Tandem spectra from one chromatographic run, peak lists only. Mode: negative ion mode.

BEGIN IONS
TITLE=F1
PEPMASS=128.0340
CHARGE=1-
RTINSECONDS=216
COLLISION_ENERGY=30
55.9377 23
93.0049 26
128.0344 100
END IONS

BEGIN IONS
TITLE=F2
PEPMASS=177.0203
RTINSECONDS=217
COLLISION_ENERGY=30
78.9573 59
91.0391 4
92.9947 3
100.0076 12
101.0035 100
113.0008 3
131.0147 6
133.0303 5
141.8670 11
146.0256 25
158.9244 23
174.0090 2
175.0037 19
END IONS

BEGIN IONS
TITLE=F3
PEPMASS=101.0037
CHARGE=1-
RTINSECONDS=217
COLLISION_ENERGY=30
73.9202 7
75.9805 7
95.1001 7
101.0036 100
END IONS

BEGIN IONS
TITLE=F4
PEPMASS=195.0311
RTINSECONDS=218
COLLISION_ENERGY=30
61.0088 2
89.0041 5
92.9275 2
116.9993 2
130.9910 4
158.8449 2
160.8403 100
END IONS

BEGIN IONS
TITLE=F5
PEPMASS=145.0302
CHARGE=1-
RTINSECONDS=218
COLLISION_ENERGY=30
87.0244 33
101.0036 20
103.1238 6
145.0301 100
END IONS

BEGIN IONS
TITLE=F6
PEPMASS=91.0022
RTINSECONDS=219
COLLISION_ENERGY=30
51.9221 78
53.9412 87
59.0671 94
60.0233 93
61.0928 86
61.9210 68
64.0101 91
64.9838 82
68.9242 86
69.0955 86
69.8872 81
76.1082 100
81.0975 81
84.9300 92
87.0152 81
87.8831 85
END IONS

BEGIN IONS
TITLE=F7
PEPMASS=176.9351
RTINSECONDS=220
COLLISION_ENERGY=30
78.9573 53
92.9947 3
100.0076 13
101.0035 100
113.0008 3
131.0154 6
133.0309 4
141.8674 8
146.0257 29
158.9244 20
174.0069 2
175.0037 19
176.9344 27
END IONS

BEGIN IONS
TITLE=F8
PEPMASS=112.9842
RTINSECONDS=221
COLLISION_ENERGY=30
68.9942 100
71.4410 3
112.9848 5
END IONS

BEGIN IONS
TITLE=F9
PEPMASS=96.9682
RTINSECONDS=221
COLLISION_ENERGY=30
78.9574 100
79.9555 4
END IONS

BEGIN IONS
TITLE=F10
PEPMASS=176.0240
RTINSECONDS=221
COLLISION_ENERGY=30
72.9916 3
75.0074 3
78.9574 45
92.9947 2
100.0077 28
101.0036 100
118.9647 2
131.0148 8
133.0309 2
145.0284 5
146.0258 51
146.9610 26
158.9247 17
174.0090 5
END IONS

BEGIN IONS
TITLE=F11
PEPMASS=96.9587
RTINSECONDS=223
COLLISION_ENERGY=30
78.9574 100
79.9556 5
96.9584 94
END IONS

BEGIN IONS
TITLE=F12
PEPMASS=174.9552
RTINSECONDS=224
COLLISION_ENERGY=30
72.0915 3
72.9916 7
75.0074 6
87.0244 3
100.0077 23
101.0036 45
115.0389 2
117.0353 3
118.9644 11
130.9427 11
145.0285 16
146.0260 28
146.9593 100
160.9758 2
END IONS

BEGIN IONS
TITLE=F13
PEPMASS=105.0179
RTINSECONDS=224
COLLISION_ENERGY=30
59.1438 16
72.9916 49
75.0074 18
97.4711 12
105.0179 100
END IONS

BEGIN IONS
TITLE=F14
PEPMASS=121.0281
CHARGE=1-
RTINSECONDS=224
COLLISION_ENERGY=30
55.0430 4
61.3063 3
65.3641 4
71.2553 9
73.8076 3
105.5589 4
121.0282 100
END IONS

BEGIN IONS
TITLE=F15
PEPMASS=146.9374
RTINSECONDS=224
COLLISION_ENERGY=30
53.4638 100
66.1592 95
71.4387 84
72.9662 95
75.5944 81
102.9472 97
106.5294 90
111.5218 86
132.8651 93
END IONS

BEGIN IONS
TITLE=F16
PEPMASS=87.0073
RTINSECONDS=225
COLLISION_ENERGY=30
60.3012 27
70.0449 26
72.9662 30
87.0075 100
END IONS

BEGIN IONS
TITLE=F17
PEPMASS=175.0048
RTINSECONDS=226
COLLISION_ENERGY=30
72.9916 6
75.0074 7
100.0069 26
101.0037 45
118.9650 13
130.0181 2
130.9429 11
145.0286 17
146.0260 31
146.9594 100
160.9758 2
END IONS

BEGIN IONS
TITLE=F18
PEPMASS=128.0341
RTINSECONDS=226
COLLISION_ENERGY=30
71.2387 23
71.5661 46
128.0344 100
END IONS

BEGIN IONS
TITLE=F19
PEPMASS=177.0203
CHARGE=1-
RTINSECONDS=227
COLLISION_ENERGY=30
78.9573 54
92.9947 5
100.0076 12
101.0035 100
113.0008 2
131.0153 7
133.0294 4
141.8677 6
146.0257 24
158.9246 22
174.0090 3
175.0038 16
END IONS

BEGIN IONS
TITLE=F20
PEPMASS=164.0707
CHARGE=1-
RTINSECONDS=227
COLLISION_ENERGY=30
72.0074 26
96.9683 3
136.9308 8
147.0438 100
148.0468 5
164.0709 96
END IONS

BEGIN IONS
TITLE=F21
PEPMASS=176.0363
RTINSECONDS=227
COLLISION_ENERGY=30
75.0074 3
78.9574 51
92.9947 3
100.0077 31
101.0036 100
113.0008 3
118.9647 3
130.0181 2
131.0152 8
133.0294 3
145.0284 3
146.0258 50
146.9608 11
147.9630 2
158.9246 17
174.0090 6
176.0346 8
END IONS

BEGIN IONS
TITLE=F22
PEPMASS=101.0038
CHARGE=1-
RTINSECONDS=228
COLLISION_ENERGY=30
60.0767 5
64.9192 5
101.0036 100
END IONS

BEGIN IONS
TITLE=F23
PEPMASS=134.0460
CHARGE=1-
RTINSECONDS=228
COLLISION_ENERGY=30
50.4692 5
70.4346 22
73.3276 6
80.6161 6
97.7217 7
107.0350 20
122.9255 6
134.0467 100
END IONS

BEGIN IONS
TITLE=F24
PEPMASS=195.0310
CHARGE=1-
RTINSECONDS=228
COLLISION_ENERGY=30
61.0087 34
75.0074 8
88.0075 8
89.0034 81
92.9275 9
96.9683 10
107.1117 7
116.9981 36
119.0140 8
130.9909 67
134.0246 7
146.0259 13
160.8404 100
164.0370 7
190.9988 30
193.0149 31
195.0301 21
END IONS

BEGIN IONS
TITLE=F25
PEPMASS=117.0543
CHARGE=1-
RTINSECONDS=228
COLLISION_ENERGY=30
59.0125 100
73.0283 73
99.9243 61
END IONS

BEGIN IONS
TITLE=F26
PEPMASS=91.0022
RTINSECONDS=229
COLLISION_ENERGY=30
69.0742 80
80.9861 100
END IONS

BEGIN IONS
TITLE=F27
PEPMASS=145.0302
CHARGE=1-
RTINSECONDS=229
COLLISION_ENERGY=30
79.0313 5
81.0760 5
87.0244 22
101.0036 19
119.0029 4
145.0298 100
END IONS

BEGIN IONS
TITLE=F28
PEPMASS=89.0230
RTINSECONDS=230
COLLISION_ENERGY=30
71.0123 4
72.9916 1
87.0075 3
89.0233 100
END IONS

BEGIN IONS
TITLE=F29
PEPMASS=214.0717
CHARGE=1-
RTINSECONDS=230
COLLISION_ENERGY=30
105.8548 10
107.0486 37
119.0485 28
134.0599 23
135.0444 12
136.0759 82
163.0372 12
164.0709 15
168.9887 29
176.0539 11
180.0649 100
END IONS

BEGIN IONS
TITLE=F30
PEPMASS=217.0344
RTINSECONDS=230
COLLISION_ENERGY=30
72.9916 2
86.0085 6
87.0059 6
101.0045 4
152.9959 2
153.8448 2
155.0757 2
187.1086 3
188.2009 2
199.0250 3
200.0194 5
217.0328 100
END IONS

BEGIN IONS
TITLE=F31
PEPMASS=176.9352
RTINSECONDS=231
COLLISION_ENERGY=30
78.9573 43
92.9946 5
100.0077 13
101.0035 100
113.0008 5
131.0135 7
133.0309 4
146.0257 26
158.9245 20
174.0090 3
175.0036 19
176.9346 26
END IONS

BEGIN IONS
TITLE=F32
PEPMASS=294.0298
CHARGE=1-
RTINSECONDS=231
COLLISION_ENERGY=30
72.9674 4
78.9574 5
82.0634 4
127.9657 22
131.0123 4
142.8937 4
147.0438 16
152.9259 4
164.0708 81
165.0741 7
173.9720 100
294.0288 51
END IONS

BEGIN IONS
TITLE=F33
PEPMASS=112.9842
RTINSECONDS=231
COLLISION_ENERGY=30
68.9942 100
112.9848 5
END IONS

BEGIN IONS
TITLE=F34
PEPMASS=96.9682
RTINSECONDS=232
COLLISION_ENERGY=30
78.9574 100
79.9556 4
END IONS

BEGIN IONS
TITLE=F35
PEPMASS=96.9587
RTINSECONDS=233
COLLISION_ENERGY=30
78.9574 99
79.9557 5
96.9584 100
END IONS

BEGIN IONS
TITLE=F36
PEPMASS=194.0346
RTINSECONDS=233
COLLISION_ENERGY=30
61.0087 43
72.9662 14
88.0075 34
89.0033 100
92.9275 11
110.0475 11
116.0022 19
116.9993 41
118.0300 15
119.0140 20
130.9911 71
134.0261 14
146.0259 26
158.8468 45
164.0370 23
190.0039 14
190.9990 33
194.0342 12
END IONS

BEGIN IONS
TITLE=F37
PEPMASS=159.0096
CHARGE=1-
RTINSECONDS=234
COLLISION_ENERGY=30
51.9690 1
57.0329 3
97.0644 4
100.0078 9
101.0036 21
102.9878 2
104.1344 1
114.9874 2
130.9830 10
135.9494 1
159.0102 100
END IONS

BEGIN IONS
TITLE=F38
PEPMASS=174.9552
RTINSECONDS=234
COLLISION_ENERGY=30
72.9916 7
75.0074 6
87.0075 3
100.0078 23
101.0036 49
111.0063 2
117.0341 3
118.9649 9
130.0181 2
131.0138 11
145.0285 19
146.0257 27
146.9594 100
END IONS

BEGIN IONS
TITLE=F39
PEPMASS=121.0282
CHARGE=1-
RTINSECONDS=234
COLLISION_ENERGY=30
52.6174 3
72.0932 8
96.6062 4
108.9962 4
121.0281 100
END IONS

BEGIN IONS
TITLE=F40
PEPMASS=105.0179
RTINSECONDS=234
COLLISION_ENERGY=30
59.0125 13
63.0082 11
70.9652 21
72.9916 48
105.0176 100
END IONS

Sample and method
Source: Homo sapiens
Instrument: Agilent 6545 QTOF
This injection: strain: MDA-MB-231; extract: 80% methanol; genotype: control (empty vector); material: breast cancer cells; chromatography: Reversed phase; Agilent InfityLab Poroshell 120 SB-C18 (100 x 2.1mm, 2.7um)
Study: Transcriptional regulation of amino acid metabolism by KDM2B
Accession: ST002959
